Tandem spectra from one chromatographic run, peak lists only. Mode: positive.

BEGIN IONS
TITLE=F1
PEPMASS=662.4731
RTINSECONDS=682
87.049 72
117.095 75
175.136 97
403.252 69
410.258 71
417.265 67
432.779 69
453.294 100
454.287 72
461.288 71
468.304 70
482.319 64
659.939 89
660.193 78
END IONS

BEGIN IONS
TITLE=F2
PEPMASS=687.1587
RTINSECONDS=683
117.096 62
380.250 67
389.253 89
409.269 98
438.291 100
447.296 79
467.311 100
496.332 79
505.338 92
525.353 51
563.378 74
621.419 82
679.460 100
685.457 46
END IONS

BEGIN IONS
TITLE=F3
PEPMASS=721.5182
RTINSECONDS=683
117.096 97
373.241 77
402.264 70
409.269 77
431.281 82
433.279 82
438.292 98
447.294 79
460.304 100
489.326 89
491.322 71
496.332 76
505.336 69
679.462 69
END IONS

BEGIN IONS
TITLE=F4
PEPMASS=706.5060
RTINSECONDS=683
117.096 76
409.271 77
438.292 100
447.296 99
467.312 82
496.332 76
505.338 73
621.420 71
679.463 74
686.803 98
687.138 98
687.476 75
703.227 70
703.477 78
END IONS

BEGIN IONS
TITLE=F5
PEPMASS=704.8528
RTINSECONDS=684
117.096 54
389.249 48
438.294 44
447.294 63
467.312 55
505.338 46
563.379 45
621.421 46
679.461 56
686.809 47
701.481 55
701.814 100
702.150 57
703.226 52
END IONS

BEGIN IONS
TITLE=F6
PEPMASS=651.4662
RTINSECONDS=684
117.097 58
424.278 80
438.289 56
467.309 81
475.311 76
496.319 56
497.320 58
504.329 100
519.333 67
562.376 59
637.417 60
648.441 77
648.935 65
649.428 84
END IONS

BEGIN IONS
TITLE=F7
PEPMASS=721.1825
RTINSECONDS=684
117.096 91
402.262 79
409.270 77
431.283 100
433.279 82
438.291 75
447.294 93
460.307 99
467.311 77
489.323 79
491.320 66
505.335 78
621.422 70
679.463 72
END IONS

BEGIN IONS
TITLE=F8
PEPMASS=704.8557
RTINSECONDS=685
117.095 72
389.253 71
409.270 66
438.293 86
447.296 100
467.310 96
496.332 57
505.337 73
525.352 60
563.379 77
621.419 76
679.459 88
701.815 73
703.229 72
END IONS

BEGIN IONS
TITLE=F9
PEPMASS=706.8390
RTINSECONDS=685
117.096 52
175.138 49
380.248 52
389.253 64
409.271 91
438.291 100
447.296 87
467.311 81
496.333 76
505.337 70
525.353 56
563.378 47
621.421 69
679.460 77
END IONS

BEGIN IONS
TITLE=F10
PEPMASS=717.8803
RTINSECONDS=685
117.095 88
175.138 65
389.253 64
402.262 76
431.283 90
433.278 76
438.290 89
447.298 100
460.304 84
467.312 66
489.325 93
505.337 77
621.420 67
665.445 64
END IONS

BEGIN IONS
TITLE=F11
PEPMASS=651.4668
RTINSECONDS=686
89.066 69
99.084 62
115.080 58
133.090 70
157.128 69
175.135 88
388.246 68
417.271 73
446.289 88
447.296 61
468.308 74
554.370 100
648.437 90
649.184 66
END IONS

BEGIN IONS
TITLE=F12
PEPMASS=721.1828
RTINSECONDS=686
117.095 84
409.268 72
431.283 86
438.289 100
447.295 99
460.304 100
467.311 91
489.325 97
505.335 74
518.346 78
563.379 68
621.419 71
665.446 87
679.460 84
END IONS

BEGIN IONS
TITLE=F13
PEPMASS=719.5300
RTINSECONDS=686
117.096 100
175.137 80
402.262 67
431.280 82
433.280 82
438.289 85
447.296 83
460.303 84
467.310 84
489.323 75
491.320 73
505.335 81
563.378 92
621.420 84
END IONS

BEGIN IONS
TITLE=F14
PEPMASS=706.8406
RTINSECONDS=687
117.096 53
380.248 58
389.254 71
409.270 92
438.290 88
447.294 81
467.311 100
467.811 54
496.332 81
505.336 68
525.352 63
563.378 71
621.420 64
679.460 90
END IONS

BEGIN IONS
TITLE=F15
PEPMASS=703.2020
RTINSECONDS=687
117.095 58
380.249 54
389.252 66
409.271 73
438.291 100
447.294 97
467.311 88
496.332 77
496.833 54
505.337 83
525.352 61
563.378 77
621.419 73
679.461 92
END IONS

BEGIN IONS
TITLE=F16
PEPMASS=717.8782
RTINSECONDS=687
117.095 88
175.136 75
402.263 65
431.281 86
433.278 68
438.291 100
447.293 83
460.303 96
467.311 81
489.322 71
496.334 63
505.336 74
563.378 70
621.417 66
END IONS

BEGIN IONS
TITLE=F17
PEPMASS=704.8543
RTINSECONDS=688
117.096 63
175.137 53
380.249 58
389.253 69
409.270 62
438.290 87
447.294 100
467.311 92
496.332 69
505.336 86
525.353 48
563.378 79
621.421 89
679.461 86
END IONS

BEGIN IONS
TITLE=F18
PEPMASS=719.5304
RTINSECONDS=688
117.096 76
175.137 71
389.254 74
402.263 75
431.282 87
433.277 80
447.295 100
460.303 90
489.326 68
496.334 70
505.336 80
621.420 76
665.444 67
679.462 75
END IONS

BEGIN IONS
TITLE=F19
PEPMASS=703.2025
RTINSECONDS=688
117.096 50
175.138 53
380.248 60
389.254 67
409.271 83
438.289 84
447.295 100
467.313 74
496.333 65
505.336 75
525.353 47
563.378 65
621.419 66
679.461 79
END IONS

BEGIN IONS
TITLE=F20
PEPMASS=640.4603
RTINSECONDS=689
87.049 82
175.137 77
361.225 62
366.229 65
395.256 100
417.268 69
424.274 73
453.302 79
463.293 65
475.302 63
482.317 61
496.328 70
540.358 75
569.381 78
END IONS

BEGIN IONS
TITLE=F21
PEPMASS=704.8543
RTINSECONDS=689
117.096 75
175.137 45
380.249 60
389.255 72
409.271 77
438.292 90
447.296 96
467.313 79
496.333 71
505.337 89
525.355 56
563.380 72
621.421 93
679.465 100
END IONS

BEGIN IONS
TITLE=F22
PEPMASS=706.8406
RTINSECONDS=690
117.096 51
380.250 66
389.254 67
409.270 86
438.291 100
447.295 97
467.313 99
467.815 50
496.334 76
505.337 65
525.353 65
563.379 61
621.420 60
679.463 86
END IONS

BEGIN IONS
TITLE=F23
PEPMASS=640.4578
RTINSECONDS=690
117.095 100
175.136 63
381.240 59
387.247 58
389.253 59
402.260 57
424.271 57
447.294 63
453.298 77
482.315 80
490.313 71
497.330 71
511.838 59
569.384 69
END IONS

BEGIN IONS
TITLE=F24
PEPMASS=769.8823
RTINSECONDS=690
99.086 66
117.096 78
175.137 76
405.253 67
409.271 75
438.295 85
446.289 100
447.296 92
475.310 75
496.333 68
504.332 86
533.348 64
721.161 90
721.502 77
END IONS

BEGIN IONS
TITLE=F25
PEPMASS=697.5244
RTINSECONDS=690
117.095 100
175.137 87
233.180 50
380.253 60
389.254 82
409.271 67
438.291 60
447.298 84
467.311 67
467.814 48
496.330 60
505.335 73
563.380 72
679.463 69
END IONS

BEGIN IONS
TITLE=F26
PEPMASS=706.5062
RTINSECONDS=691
117.096 58
380.248 72
389.253 79
409.268 94
438.290 93
438.792 53
447.295 89
467.311 97
496.332 93
505.337 75
525.353 76
563.377 74
621.419 80
679.462 100
END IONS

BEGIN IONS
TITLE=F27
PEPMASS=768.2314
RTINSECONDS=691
117.095 100
157.126 56
175.137 73
233.177 49
409.271 49
417.266 46
446.284 48
447.294 56
467.311 50
475.309 49
621.418 50
695.454 53
737.503 64
753.498 60
END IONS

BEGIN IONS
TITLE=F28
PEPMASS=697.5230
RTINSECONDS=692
117.096 90
175.137 48
380.249 43
389.252 56
409.268 57
438.287 100
447.294 72
467.312 62
496.330 55
505.336 75
525.352 43
563.376 43
621.421 49
679.458 45
END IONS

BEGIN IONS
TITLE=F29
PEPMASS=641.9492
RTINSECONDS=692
133.092 33
389.258 38
402.265 39
417.271 50
424.272 55
431.274 34
467.313 68
482.317 46
496.332 44
505.327 38
519.333 38
548.363 37
621.421 36
640.412 100
END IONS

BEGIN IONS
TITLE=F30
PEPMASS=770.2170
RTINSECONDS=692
117.097 94
186.128 73
389.253 87
409.266 91
417.265 98
447.295 89
453.295 68
475.311 84
496.333 68
504.330 90
505.336 100
533.353 70
621.420 70
737.501 77
END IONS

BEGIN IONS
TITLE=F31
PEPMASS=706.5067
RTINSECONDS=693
117.096 61
380.248 59
389.252 65
409.268 80
438.289 99
438.792 57
447.293 90
467.310 100
496.332 91
505.335 78
525.351 59
563.377 75
621.418 72
679.461 88
END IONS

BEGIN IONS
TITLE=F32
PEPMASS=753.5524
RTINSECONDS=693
115.079 46
117.096 65
175.138 47
389.256 46
409.270 64
453.296 72
482.316 45
511.338 62
511.840 48
679.458 47
706.150 98
706.484 100
706.821 48
707.151 45
END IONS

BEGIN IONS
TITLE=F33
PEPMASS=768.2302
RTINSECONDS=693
99.086 42
117.096 100
157.127 47
175.137 60
380.250 41
389.256 47
417.263 43
438.290 52
447.294 55
467.309 50
505.332 44
621.415 49
737.497 58
753.496 44
END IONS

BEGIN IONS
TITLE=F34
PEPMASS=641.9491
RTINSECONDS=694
117.096 55
409.269 54
438.291 54
447.288 85
467.307 68
467.820 49
489.318 56
505.323 57
525.346 59
563.372 53
583.403 50
621.413 66
639.399 67
640.413 100
END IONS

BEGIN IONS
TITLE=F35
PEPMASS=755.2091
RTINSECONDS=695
117.096 62
395.257 55
409.270 55
424.279 66
438.290 68
447.296 57
453.296 56
467.312 68
482.317 73
511.339 54
679.466 56
706.154 69
706.488 100
737.506 57
END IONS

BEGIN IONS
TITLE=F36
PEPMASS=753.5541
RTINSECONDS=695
117.096 100
175.139 75
395.258 59
424.276 84
438.292 62
447.297 53
453.298 62
477.303 55
482.318 59
505.336 60
679.465 54
706.154 85
706.492 88
737.505 59
END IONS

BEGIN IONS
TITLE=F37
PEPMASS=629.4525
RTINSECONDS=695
117.097 57
157.130 56
403.261 46
425.262 51
438.293 47
438.793 46
447.297 73
454.282 51
467.316 100
497.320 51
511.345 51
554.379 55
583.384 46
595.363 58
END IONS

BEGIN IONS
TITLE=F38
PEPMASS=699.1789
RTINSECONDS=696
117.096 99
175.137 70
380.251 48
389.252 65
409.271 71
438.292 66
447.295 87
467.311 76
496.334 56
505.336 100
525.355 54
563.379 74
621.420 80
679.463 87
END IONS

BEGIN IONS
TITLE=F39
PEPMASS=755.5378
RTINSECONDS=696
117.095 63
175.137 59
409.268 69
424.277 65
438.289 73
447.292 62
453.298 100
467.310 74
482.321 68
511.337 80
540.359 59
706.489 84
709.474 56
737.507 57
END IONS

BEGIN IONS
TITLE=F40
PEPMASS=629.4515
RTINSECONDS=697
117.096 65
175.140 65
226.954 66
380.250 100
409.273 72
438.284 65
447.289 66
482.321 76
489.320 86
496.330 72
518.346 74
519.338 81
554.378 71
583.896 70
END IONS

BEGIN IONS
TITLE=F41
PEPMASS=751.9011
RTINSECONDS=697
117.096 100
175.137 82
409.270 79
424.275 81
438.294 73
447.296 79
453.295 91
467.314 66
482.317 95
496.334 67
505.336 64
511.339 79
706.485 61
737.503 85
END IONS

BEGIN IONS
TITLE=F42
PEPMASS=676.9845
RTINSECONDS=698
99.085 73
115.079 72
117.095 90
175.137 86
177.115 75
388.246 78
410.256 88
424.273 69
431.280 87
446.287 67
467.308 100
468.299 86
497.330 77
555.363 74
END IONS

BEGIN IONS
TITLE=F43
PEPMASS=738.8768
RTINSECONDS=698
117.096 99
157.127 67
175.137 100
233.180 79
402.262 77
438.290 71
447.293 68
460.303 65
489.323 77
496.334 67
505.337 71
547.364 66
679.459 99
735.488 71
END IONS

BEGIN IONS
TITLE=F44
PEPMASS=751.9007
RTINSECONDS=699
117.095 56
175.136 97
409.270 61
419.262 65
424.271 71
438.291 82
447.295 64
453.295 100
496.332 54
505.336 69
511.339 72
525.352 55
540.359 68
737.500 54
END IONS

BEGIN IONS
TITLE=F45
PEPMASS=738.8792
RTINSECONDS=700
117.096 100
157.128 59
175.138 72
389.251 63
402.262 63
438.290 71
460.304 57
489.325 77
491.322 63
496.337 57
518.346 67
665.442 56
723.486 57
736.740 61
END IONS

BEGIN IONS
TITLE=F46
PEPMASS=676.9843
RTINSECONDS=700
117.095 100
133.090 85
388.246 74
410.261 79
468.302 85
475.305 61
497.326 71
497.825 64
505.336 61
526.347 67
533.349 61
583.393 70
674.444 59
675.450 86
END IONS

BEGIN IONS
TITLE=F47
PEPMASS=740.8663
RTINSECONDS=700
117.096 80
389.252 61
402.262 81
431.284 100
438.292 83
447.299 74
460.306 97
467.311 73
489.326 61
496.331 90
505.338 75
518.347 79
679.461 76
737.503 86
END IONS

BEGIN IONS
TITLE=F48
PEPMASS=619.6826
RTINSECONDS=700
371.248 39
409.271 52
431.279 41
438.293 64
447.296 35
467.314 100
489.324 38
496.327 56
496.837 39
519.325 35
525.345 35
547.369 42
583.390 40
617.412 49
END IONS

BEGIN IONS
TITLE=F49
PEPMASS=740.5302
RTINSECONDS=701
117.096 100
402.262 81
409.270 72
431.285 78
433.279 62
438.292 58
460.305 75
467.311 77
489.326 79
505.338 66
518.345 63
525.354 62
679.464 82
737.500 73
END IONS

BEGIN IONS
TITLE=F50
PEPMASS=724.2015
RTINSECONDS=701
389.252 40
409.270 58
447.294 54
467.315 54
496.336 42
505.338 39
525.354 38
679.458 41
706.149 66
706.484 40
720.828 70
721.165 100
721.499 77
721.831 41
END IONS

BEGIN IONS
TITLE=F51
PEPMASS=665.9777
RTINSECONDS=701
99.087 43
117.097 58
226.957 70
410.264 43
446.286 42
475.314 59
482.314 48
490.316 42
504.331 69
505.336 43
533.347 50
555.369 52
562.368 71
663.442 100
END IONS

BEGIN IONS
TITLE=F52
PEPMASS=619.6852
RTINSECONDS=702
226.956 76
351.226 70
402.261 77
409.268 87
438.295 91
438.803 74
460.310 72
467.311 73
491.316 71
496.338 96
554.372 72
583.905 67
617.417 100
617.909 68
END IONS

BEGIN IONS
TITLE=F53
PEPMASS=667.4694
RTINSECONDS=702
117.097 78
133.090 54
226.957 49
380.249 54
395.252 52
409.268 62
417.270 69
446.283 59
467.312 62
468.306 65
475.312 49
533.356 54
584.383 51
665.954 100
END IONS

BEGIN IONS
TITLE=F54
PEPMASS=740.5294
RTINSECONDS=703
117.096 100
402.261 67
409.269 57
431.280 79
433.277 56
438.288 90
447.293 56
460.305 62
467.309 71
489.320 65
496.330 60
505.335 65
621.415 60
737.497 78
END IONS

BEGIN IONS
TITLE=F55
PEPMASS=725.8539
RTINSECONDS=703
117.096 69
380.249 63
389.252 63
409.268 78
438.291 84
447.295 71
467.309 82
496.332 100
505.337 56
525.352 68
563.378 66
621.420 49
679.463 75
706.152 49
END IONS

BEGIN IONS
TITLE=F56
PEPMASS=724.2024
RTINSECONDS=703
117.095 100
175.136 73
380.249 70
389.253 79
409.269 69
438.291 86
447.293 80
467.311 86
496.329 83
505.336 78
525.352 70
563.376 71
621.417 74
679.459 87
END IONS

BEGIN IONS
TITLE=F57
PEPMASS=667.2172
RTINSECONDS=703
89.066 55
117.096 61
388.247 61
409.267 100
410.262 62
467.308 77
475.301 64
496.328 57
504.328 77
518.347 59
525.352 61
526.336 59
548.352 68
577.383 57
END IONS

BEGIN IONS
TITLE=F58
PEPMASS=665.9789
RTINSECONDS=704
117.096 88
157.127 67
226.956 100
438.295 67
447.291 59
467.314 62
468.301 61
475.310 69
504.328 64
505.329 60
525.352 65
533.349 62
554.369 54
577.375 66
END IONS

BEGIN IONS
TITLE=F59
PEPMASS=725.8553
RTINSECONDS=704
117.096 68
380.249 66
389.253 61
409.269 71
438.290 85
447.296 77
467.312 100
496.334 75
496.833 51
505.336 61
525.351 65
563.380 59
621.418 70
679.459 75
END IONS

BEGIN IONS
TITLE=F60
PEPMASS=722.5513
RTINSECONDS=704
117.095 54
380.249 74
389.254 74
409.270 78
438.291 100
447.294 96
467.313 88
467.813 54
496.334 80
505.334 72
525.352 64
563.376 66
621.419 74
679.461 85
END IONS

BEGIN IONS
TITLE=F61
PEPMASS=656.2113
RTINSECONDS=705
117.095 45
133.090 58
157.129 46
395.251 51
439.284 54
446.289 51
447.298 44
475.304 45
482.318 71
504.331 100
533.358 50
584.384 66
651.431 45
652.681 64
END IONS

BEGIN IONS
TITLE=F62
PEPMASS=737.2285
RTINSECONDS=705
117.096 87
380.249 84
402.262 77
409.269 85
431.284 75
433.278 95
447.294 100
460.305 71
467.313 96
489.323 79
491.319 74
547.363 74
679.461 83
723.486 72
END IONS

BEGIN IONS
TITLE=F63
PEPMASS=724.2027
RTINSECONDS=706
117.096 76
175.138 47
380.250 59
389.254 60
409.272 71
438.291 94
447.296 91
467.316 100
496.333 86
505.340 69
525.355 51
563.382 62
621.423 73
679.464 76
END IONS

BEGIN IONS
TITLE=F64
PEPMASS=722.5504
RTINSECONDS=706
117.096 55
175.137 51
380.249 69
389.256 65
409.271 85
438.292 100
447.296 82
467.313 93
496.335 98
505.337 76
525.355 72
563.382 70
621.422 72
679.464 86
END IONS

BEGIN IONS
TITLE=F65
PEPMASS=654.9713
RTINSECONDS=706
117.097 100
396.261 57
446.285 60
453.297 76
475.303 56
497.326 75
511.340 74
511.844 62
651.438 59
651.949 87
652.201 59
652.445 58
652.699 86
652.940 62
END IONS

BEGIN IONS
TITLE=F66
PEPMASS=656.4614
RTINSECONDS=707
133.093 70
175.137 65
380.249 66
417.270 83
446.292 79
453.298 77
475.312 92
497.324 69
526.348 100
533.350 92
540.358 69
555.364 69
577.383 96
584.393 70
END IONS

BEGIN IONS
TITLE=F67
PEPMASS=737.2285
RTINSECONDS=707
117.097 80
380.253 83
402.263 86
409.270 93
431.283 84
438.291 100
447.300 79
460.305 83
467.314 78
489.324 90
496.334 88
518.347 82
525.354 82
723.492 82
END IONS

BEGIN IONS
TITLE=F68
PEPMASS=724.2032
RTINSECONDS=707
117.096 56
175.138 46
380.251 45
389.255 60
409.273 60
438.294 100
447.297 86
467.315 78
496.336 65
505.340 65
525.358 48
563.381 56
621.422 56
679.465 70
END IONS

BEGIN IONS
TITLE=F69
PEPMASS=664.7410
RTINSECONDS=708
158.968 67
175.137 61
438.291 74
447.290 72
460.310 66
467.317 83
496.336 100
496.836 57
525.356 77
554.376 85
583.398 76
583.896 62
621.424 77
645.191 60
END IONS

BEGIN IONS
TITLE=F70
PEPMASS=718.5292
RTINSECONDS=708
117.096 88
175.138 56
389.254 70
409.273 69
438.294 50
447.298 100
467.315 91
496.334 56
505.341 59
525.357 68
563.382 60
621.424 60
679.465 54
714.980 47
END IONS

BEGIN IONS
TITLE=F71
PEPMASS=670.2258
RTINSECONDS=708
87.049 4
117.098 4
226.956 5
655.946 8
656.191 7
656.445 7
656.704 4
666.951 50
667.204 100
667.452 76
667.704 41
667.956 21
668.213 10
668.452 4
END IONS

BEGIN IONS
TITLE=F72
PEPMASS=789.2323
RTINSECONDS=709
99.086 54
117.097 100
157.130 63
389.254 53
409.276 55
447.295 68
467.316 89
504.332 75
505.336 59
563.386 58
725.509 52
725.838 56
740.175 82
740.515 74
END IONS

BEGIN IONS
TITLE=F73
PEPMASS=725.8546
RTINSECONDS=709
117.095 55
380.248 58
389.253 54
409.269 80
438.290 100
438.791 48
447.294 78
467.311 82
496.331 79
505.337 62
525.353 59
563.376 57
621.420 60
679.461 77
END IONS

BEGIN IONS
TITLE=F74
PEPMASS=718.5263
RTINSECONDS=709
117.096 86
175.137 76
389.254 84
409.270 73
438.291 72
447.297 96
467.309 100
496.331 66
505.337 82
525.352 53
563.377 64
621.418 65
679.463 75
714.980 56
END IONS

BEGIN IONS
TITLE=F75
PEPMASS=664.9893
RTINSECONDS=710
117.096 65
380.245 54
409.268 100
438.291 89
447.297 58
467.309 70
467.812 74
496.334 86
505.323 47
525.352 64
554.370 63
563.366 54
583.393 49
583.894 51
END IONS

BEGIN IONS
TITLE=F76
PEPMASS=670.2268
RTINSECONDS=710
226.956 6
467.312 4
554.377 5
655.941 6
656.194 7
656.441 4
666.710 6
666.949 49
667.101 6
667.198 100
667.449 80
667.700 51
667.948 23
668.199 9
END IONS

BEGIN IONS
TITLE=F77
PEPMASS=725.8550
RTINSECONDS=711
380.245 68
389.249 70
409.266 81
438.287 96
438.788 51
447.290 85
467.307 100
496.328 79
496.831 52
505.332 68
525.350 64
563.372 60
621.413 66
679.455 74
END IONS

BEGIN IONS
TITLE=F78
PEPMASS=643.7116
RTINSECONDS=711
115.077 35
175.137 41
460.300 35
497.319 36
505.330 53
511.333 34
518.353 47
526.846 41
555.361 36
591.891 35
640.409 93
640.909 100
641.414 93
641.916 42
END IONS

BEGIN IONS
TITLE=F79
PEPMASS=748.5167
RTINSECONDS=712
215.146 2
725.492 88
725.827 100
726.075 3
726.163 60
726.496 36
726.832 16
727.161 4
744.832 11
745.175 10
745.505 7
745.830 3
746.164 4
746.506 3
END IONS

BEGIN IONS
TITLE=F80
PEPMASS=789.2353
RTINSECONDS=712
117.094 54
175.135 70
417.270 63
447.289 86
467.306 81
475.305 53
504.328 71
511.335 56
525.356 60
533.340 66
620.398 53
725.493 100
725.831 78
737.496 62
END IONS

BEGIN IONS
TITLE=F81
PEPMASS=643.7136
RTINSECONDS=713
175.135 30
366.232 30
417.269 28
438.290 31
460.302 33
461.298 27
468.306 28
482.320 31
489.326 28
511.338 28
525.352 44
640.414 100
640.911 41
641.427 60
END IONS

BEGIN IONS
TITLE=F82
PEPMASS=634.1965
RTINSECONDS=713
117.095 33
158.967 35
226.954 100
417.260 22
419.263 24
437.281 25
463.296 22
482.321 40
489.324 23
504.328 22
511.840 30
598.397 23
631.402 56
632.424 30
END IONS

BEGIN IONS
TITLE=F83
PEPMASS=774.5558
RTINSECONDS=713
117.095 52
175.135 34
424.277 40
438.290 40
447.293 38
453.291 41
467.308 36
482.315 48
496.336 36
511.334 32
540.359 40
725.499 93
725.829 100
726.169 66
END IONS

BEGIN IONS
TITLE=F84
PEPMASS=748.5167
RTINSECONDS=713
505.341 3
703.968 3
725.499 92
725.721 3
725.833 100
726.167 63
726.499 43
726.836 12
727.169 6
744.840 15
745.178 20
745.511 10
745.843 7
746.181 3
END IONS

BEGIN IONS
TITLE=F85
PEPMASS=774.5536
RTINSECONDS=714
117.095 43
157.127 47
380.248 36
409.269 41
438.293 52
447.294 43
453.297 50
482.316 49
511.339 37
525.355 38
540.362 53
725.499 100
725.834 80
726.166 68
END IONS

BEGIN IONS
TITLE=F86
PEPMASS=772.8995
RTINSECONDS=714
117.097 50
175.137 47
447.294 44
453.298 62
467.309 41
505.334 42
511.342 34
540.360 48
679.458 38
725.501 95
725.835 100
726.168 59
726.506 37
737.511 37
END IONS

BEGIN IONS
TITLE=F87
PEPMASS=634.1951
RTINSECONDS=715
133.089 56
158.967 61
226.954 100
409.272 44
424.282 45
453.305 52
475.810 48
482.321 45
505.339 55
518.856 46
525.354 55
563.379 46
631.407 85
632.406 50
END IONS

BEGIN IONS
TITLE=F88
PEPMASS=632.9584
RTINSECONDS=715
158.969 43
226.958 100
395.260 39
431.283 27
435.259 30
438.290 39
493.303 25
511.342 30
525.349 38
533.352 24
540.354 28
621.419 27
630.416 26
631.402 90
END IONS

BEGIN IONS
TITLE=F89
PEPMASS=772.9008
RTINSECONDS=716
117.096 63
175.138 56
380.248 47
395.249 48
419.264 53
447.296 56
453.294 48
482.316 70
511.339 65
679.461 47
725.499 94
725.834 100
726.172 67
767.511 52
END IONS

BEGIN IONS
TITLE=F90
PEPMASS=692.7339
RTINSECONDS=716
157.128 57
233.182 49
380.249 48
439.282 55
461.299 100
519.336 49
541.350 51
598.394 49
606.398 53
613.408 52
642.428 48
678.455 63
689.461 99
689.705 53
END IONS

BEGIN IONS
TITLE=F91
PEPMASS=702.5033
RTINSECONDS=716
117.097 99
157.125 72
175.138 100
226.959 60
389.250 58
446.292 72
505.334 65
512.334 63
526.347 73
533.343 60
698.956 79
699.463 63
699.965 87
700.455 78
END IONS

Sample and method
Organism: Mus musculus
Acquired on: impact
Sample: infection phase: post; material: feces; method: LC-MS C18 positive ESI, maXis Impact; latitude and longitude as deposited: 32.84 N, 117.26 W; treatment: uninfected control; extract: 50% methanol; health: healthy; time: day 49 post-infection
